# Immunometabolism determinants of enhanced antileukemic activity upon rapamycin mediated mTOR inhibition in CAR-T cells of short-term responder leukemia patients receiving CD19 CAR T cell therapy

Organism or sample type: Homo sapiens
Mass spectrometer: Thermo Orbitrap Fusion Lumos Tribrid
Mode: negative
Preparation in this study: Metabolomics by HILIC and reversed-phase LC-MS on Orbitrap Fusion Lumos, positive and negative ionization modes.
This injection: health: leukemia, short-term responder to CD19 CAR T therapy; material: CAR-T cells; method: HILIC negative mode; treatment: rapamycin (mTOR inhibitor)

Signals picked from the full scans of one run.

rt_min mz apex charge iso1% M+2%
7.65 97.0044 1.1e5 - - -
7.65 239.0399 6.5e4 - - -
7.66 253.0314 4.2e4 - - -
7.67 220.0324 4.4e4 - - -
7.67 242.0143 4.2e4 - - -
7.68 168.8362 1.4e5 - - -
7.68 182.0129 5.5e4 - - -
7.71 116.9344 8.1e4 - - -
7.83 235.9536 1.7e5 - - -
7.83 272.8833 6.3e4 - - -
7.84 313.9311 6.6e4 - - -
7.85 286.9121 4.7e4 - - -
7.86 194.9059 8.3e4 - - -
7.91 116.9344 6.7e4 - - -
7.91 556.3045 4.7e4 - - -
7.91 169.8340 4.2e4 - - -
7.93 552.2739 1.1e5 1 28 -
7.94 554.2891 7.6e4 1 39 -
7.95 528.2733 3.4e5 1 30 7
7.98 207.0856 2.0e5 - - -
8.00 764.6014 4.4e4 - - -
8.00 112.9897 4.1e4 - - -
8.02 151.0262 1.5e5 - - -
8.03 789.6141 1.0e5 1 52 -
8.04 193.0700 3.4e5 1 9 -
8.04 775.5980 5.8e4 - - -
8.05 425.1239 4.8e4 - - -
8.06 687.5453 1.9e5 1 32 -
8.06 764.5570 1.6e5 1 43 -
8.06 737.5381 9.7e4 1 46 36
8.06 273.9786 9.2e4 - - -
8.07 287.9791 9.7e4 - - -
8.07 759.5669 5.2e4 1 61 -
8.08 747.5672 5.3e4 1 50 -
8.10 733.5519 5.5e4 - - -
8.11 243.8993 8.8e4 - - -
8.13 112.9897 4.7e4 - - -
8.13 112.9899 4.3e4 - - -
8.14 124.9841 5.2e4 - - -
8.17 116.9342 5.7e4 - - -
8.18 146.9660 4.0e5 - - -
8.18 119.9470 8.7e4 - - -
8.19 114.9206 4.3e4 - - -
8.20 195.8552 9.6e4 - - -
8.20 199.8499 6.3e4 - - -
8.20 225.9266 4.9e4 - - -
8.22 116.9342 5.9e4 - - -
8.24 197.8522 1.3e5 - - -
8.24 209.9690 6.4e4 - - -
8.25 79.9573 1.1e5 - - -
8.26 256.9611 6.6e4 - - -
8.26 116.9725 5.2e4 - - -
8.27 582.3785 2.1e5 1 32 -
8.27 508.3411 6.3e4 1 29 -
8.27 585.3530 5.2e4 - - -
8.29 273.0534 4.8e4 - - -
8.30 116.9342 5.9e4 - - -
8.30 580.3630 4.8e4 - - -
8.31 234.9209 4.4e4 - - -
8.32 248.0801 7.1e4 2 32 -
8.33 554.3467 1.7e5 1 31 -
8.33 497.1677 8.5e4 1 28 -
8.33 480.3100 7.4e4 1 25 -
8.33 151.0612 7.0e4 - - -
8.33 557.3210 4.3e4 - - -
8.34 166.0180 1.7e5 - - -
8.34 237.9498 9.9e4 - - -
8.34 127.0013 6.3e4 - - -
8.35 524.2786 4.9e4 - - -
8.35 526.2939 4.1e4 - - -
8.36 500.2787 1.3e5 1 32 -
8.39 235.0758 5.2e4 - - -
8.39 254.9610 5.2e4 - - -
8.39 96.9763 1.9e5 - - -
8.39 262.0867 1.0e5 - - -
8.39 315.9276 4.9e4 - - -
8.40 156.9975 1.1e5 - - -
8.40 174.9539 9.3e4 - - -
8.40 118.9269 7.5e4 - - -
8.40 173.9575 5.6e4 - - -
8.40 287.9773 5.3e4 - - -
8.40 350.8607 4.7e4 - - -
8.41 313.9311 2.3e5 - - -
8.41 196.9943 1.9e5 - - -
8.41 232.9790 7.1e4 - - -
8.42 232.9247 2.4e5 - - -
8.42 286.9120 1.6e5 - - -
8.42 236.9530 1.6e5 - - -
8.42 100.9336 1.3e5 - - -
8.42 278.0005 1.3e5 - - -
8.42 314.9300 8.6e4 - - -
8.42 98.9720 7.6e4 - - -
8.42 288.9089 7.1e4 - - -
8.42 292.8915 6.1e4 - - -
8.42 144.9235 4.9e4 - - -
8.42 198.9902 4.4e4 - - -
8.43 235.9536 4.0e5 - - -
8.43 272.8832 2.6e5 - - -
8.43 154.9474 1.1e5 - - -
8.43 336.8987 4.6e4 - - -
